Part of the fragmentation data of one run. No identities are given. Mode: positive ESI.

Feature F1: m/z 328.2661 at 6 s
75.026 999
93.036 62
98.984 940
117.073 62
128.851 37
190.873 178
208.882 181
218.867 348
236.878 229
246.862 645
264.872 224
286.219 87

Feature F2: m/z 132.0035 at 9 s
72.937 999
73.065 31
75.026 75
78.999 96
79.997 53
88.004 133
89.002 69
90.948 79
113.964 732
115.964 214
117.959 104

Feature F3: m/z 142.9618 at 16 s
55.054 47
56.942 195
61.007 67
70.013 66
72.937 244
79.018 34
83.085 45
84.960 999
97.101 67
97.969 120
100.957 53
102.013 82
113.964 686
114.966 45
120.023 32
125.096 35

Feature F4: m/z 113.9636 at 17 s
70.005 59
72.937 999
113.964 63

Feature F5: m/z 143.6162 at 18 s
61.007 40
70.012 82
79.878 31
81.997 42
84.960 999
88.084 36
88.894 45
94.875 36
113.964 31

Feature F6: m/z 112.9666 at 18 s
71.940 36
72.937 999
96.080 34

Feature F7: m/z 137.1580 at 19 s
56.942 611
72.937 999
74.953 542
90.109 196
90.947 798
118.943 558

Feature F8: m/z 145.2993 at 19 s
85.945 113
102.931 422
102.939 116
103.955 999
104.008 354
104.995 432
121.965 435
122.019 429

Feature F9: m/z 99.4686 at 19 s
56.965 631
70.012 251
72.937 999
77.999 284
81.070 273
87.004 409
90.947 302
90.979 155

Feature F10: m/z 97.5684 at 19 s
72.937 999
77.999 507
86.907 165
87.004 374
90.111 182
90.947 353
90.976 162

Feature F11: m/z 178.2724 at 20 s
56.942 79
59.049 37
72.937 173
75.026 76
84.959 41
97.969 306
105.033 49
113.963 999
118.032 118
127.979 50
128.951 50
137.964 91
141.958 508
147.044 56
149.023 117
150.026 178
159.946 57
160.989 43
161.060 40
161.096 47

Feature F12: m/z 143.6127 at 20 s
61.007 81
70.012 114
84.960 999
97.101 36

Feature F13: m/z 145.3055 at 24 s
62.929 165
67.935 75
72.937 47
84.960 69
85.945 131
100.075 94
103.955 999
104.008 298
121.966 338
122.019 308
126.956 32
126.972 68
131.962 33
140.951 82

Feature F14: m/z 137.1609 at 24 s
55.934 39
56.942 615
72.937 999
73.064 107
74.068 129
74.953 581
81.070 36
86.952 33
88.932 34
90.947 886
95.085 58
100.932 165
104.963 39
113.963 73
118.942 583

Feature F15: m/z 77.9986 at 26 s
53.753 41
56.965 234
61.011 370
62.019 61
63.998 999
70.347 54
72.331 55

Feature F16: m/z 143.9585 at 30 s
55.054 37
61.007 39
62.929 67
67.935 32
70.013 65
84.937 36
84.960 999
85.945 60
97.101 33
103.955 464
104.008 105
121.966 170
122.019 99
126.972 32
131.962 36
140.951 36

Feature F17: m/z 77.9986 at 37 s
56.843 38
56.965 206
61.011 329
62.466 43
63.998 999

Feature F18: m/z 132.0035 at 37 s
72.937 999
75.026 31
78.999 50
88.004 61
89.002 34
90.948 80
113.964 722
115.964 111
117.959 53

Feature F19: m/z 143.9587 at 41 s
55.054 33
62.929 41
84.937 40
84.960 999
85.945 46
97.101 43
103.955 309
104.009 55
121.966 114
122.019 54
140.951 34

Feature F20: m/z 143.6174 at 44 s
84.959 999
121.968 64
136.180 67

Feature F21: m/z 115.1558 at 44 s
56.965 260
69.070 620
75.026 999
88.075 909
88.885 255
112.914 616
112.922 257

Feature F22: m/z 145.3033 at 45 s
62.929 152
67.935 83
75.026 37
84.959 38
85.945 134
85.963 30
100.076 128
103.955 999
104.008 334
108.961 40
121.966 356
122.019 327
126.956 35
126.972 102
128.963 33
131.961 75
140.951 89

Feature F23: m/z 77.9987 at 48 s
53.405 56
56.499 49
56.965 359
61.011 335
61.645 52
62.019 59
63.998 999

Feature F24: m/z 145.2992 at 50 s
62.929 166
67.935 84
75.026 63
84.960 73
85.945 150
100.076 138
103.955 999
104.009 256
108.961 30
110.008 70
113.963 59
121.966 349
122.019 242
126.955 31
126.972 71
131.962 80
140.951 110

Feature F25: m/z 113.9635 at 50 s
69.070 44
72.937 999
79.054 78
96.081 45
113.964 124

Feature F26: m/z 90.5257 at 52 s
56.965 999
61.007 70
70.013 154
70.980 34
71.029 44
72.937 799
79.018 62
82.014 41

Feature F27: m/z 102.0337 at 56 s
56.965 999
60.958 61
61.007 360
70.013 404
70.980 43
79.018 133
84.960 889

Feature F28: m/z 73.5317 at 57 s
51.679 735
52.673 620
55.055 999

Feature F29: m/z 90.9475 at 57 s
56.965 999
61.007 78
62.024 41
70.013 112
71.029 44
72.937 224
79.018 31
82.014 47

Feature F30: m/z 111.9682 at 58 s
56.965 903
60.958 42
61.007 701
63.004 30
70.013 999
70.942 220
70.980 42
71.940 168
71.952 35
72.009 35
77.020 42
79.018 364
88.004 42
88.023 33
89.002 33

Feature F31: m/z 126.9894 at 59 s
56.965 56
68.982 134
72.937 35
82.014 205
84.960 999
86.993 80
100.024 45
110.008 170

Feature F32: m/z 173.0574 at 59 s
67.935 77
70.958 88
71.952 90
72.937 188
82.014 67
83.930 199
84.938 70
84.960 999
85.945 116
89.940 187
110.009 674
111.984 143
112.956 103
113.940 267
113.963 808
125.964 130
126.972 67
127.979 124
128.019 180
130.966 531
131.930 285
131.951 156
132.003 126
132.902 245
132.958 217
141.959 70
154.967 91
155.974 321

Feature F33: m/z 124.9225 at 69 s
84.960 565
89.940 39
96.081 35
106.065 34
108.044 999

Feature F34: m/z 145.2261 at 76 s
82.065 152
100.076 999
128.070 44

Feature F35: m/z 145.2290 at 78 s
82.065 132
100.075 999
128.070 34

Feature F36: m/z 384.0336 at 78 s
146.081 100
169.966 57
173.961 124
174.969 196
185.960 50
186.968 30
197.961 91
199.977 30
203.052 999
203.972 83
204.056 109
209.962 33
215.972 110
233.983 52
245.982 85
263.992 87
275.992 162
294.003 313

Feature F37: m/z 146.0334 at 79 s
82.065 153
100.076 999
128.070 39

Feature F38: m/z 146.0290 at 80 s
82.065 153
100.076 999
128.070 35

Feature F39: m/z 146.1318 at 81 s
82.065 146
100.076 999
101.079 60
128.070 31

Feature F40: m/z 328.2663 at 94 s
64.931 39
69.033 50
75.026 999
76.948 39
85.028 54
88.873 44
93.036 102
98.984 876
117.073 104
125.073 48
155.975 48
163.193 48
267.134 87
286.219 86

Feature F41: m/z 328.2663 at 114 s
72.937 49
75.026 970
76.060 37
98.984 826
113.963 238
116.070 56
117.073 65
130.980 43
132.958 72
149.060 96
158.975 42
174.969 67
181.990 325
184.954 56
197.984 50
202.964 83
204.137 53
209.045 70
219.149 166
225.958 43
255.171 95
265.154 68
269.946 57
283.165 999
291.300 51
292.114 52

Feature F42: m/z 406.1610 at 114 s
113.059 62
145.028 60
175.075 52
177.054 999
193.086 83
215.016 911
219.065 414
251.091 175

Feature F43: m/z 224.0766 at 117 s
73.065 38
101.023 68
113.963 56
119.114 31
122.992 34
127.062 38
129.889 45
135.833 54
138.960 32
138.970 31
141.959 39
143.033 320
143.866 48
149.023 999
150.027 184
150.813 123
162.202 37
177.055 49
211.207 33

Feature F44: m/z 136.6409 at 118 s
56.942 337
72.937 928
73.065 558
74.068 977
74.953 341
81.070 397
90.947 761
91.054 483
118.032 999
118.943 355
120.116 396
121.910 336
122.036 778
124.043 546
128.166 448
130.143 362
131.029 520
131.037 390
132.996 384
133.075 398
133.083 424
133.990 781
134.000 967

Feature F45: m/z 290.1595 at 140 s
57.953 50
84.942 48
119.049 222
135.044 102
137.059 999
139.038 64
147.044 849
157.083 84
157.810 61
179.070 593
181.049 100
188.983 82
191.070 446
192.073 62
231.910 56
236.871 57

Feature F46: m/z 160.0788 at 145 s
56.943 82
72.937 234
74.042 40
75.026 180
92.053 137
97.969 260
101.950 51
113.964 999
118.032 262
127.979 30
133.065 107
136.042 55
141.959 125

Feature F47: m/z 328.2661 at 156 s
75.026 999
98.984 866
117.073 195
286.219 74

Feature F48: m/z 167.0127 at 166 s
73.065 113
84.960 999
105.963 169
107.049 47
111.020 95
124.956 58
125.986 63
135.044 59
140.071 44
142.967 58
149.023 98
149.045 68
149.953 45

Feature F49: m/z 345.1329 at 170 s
75.026 752
137.059 999
231.063 180
273.705 176
286.221 634
290.977 207
304.229 412
315.281 195
320.797 174
332.240 197
338.209 193

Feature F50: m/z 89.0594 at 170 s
56.965 999
61.029 803
70.065 383
72.044 433

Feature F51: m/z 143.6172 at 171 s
81.281 93
82.723 218
84.203 557
84.960 999
85.726 559
87.288 183
136.191 82

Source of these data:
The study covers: Aspergillaceae sp., Meruliaceae sp.
MS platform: Q Exactive Plus
Extract: 50/50 methanol/water
Material: unwetted wood shavings
Study: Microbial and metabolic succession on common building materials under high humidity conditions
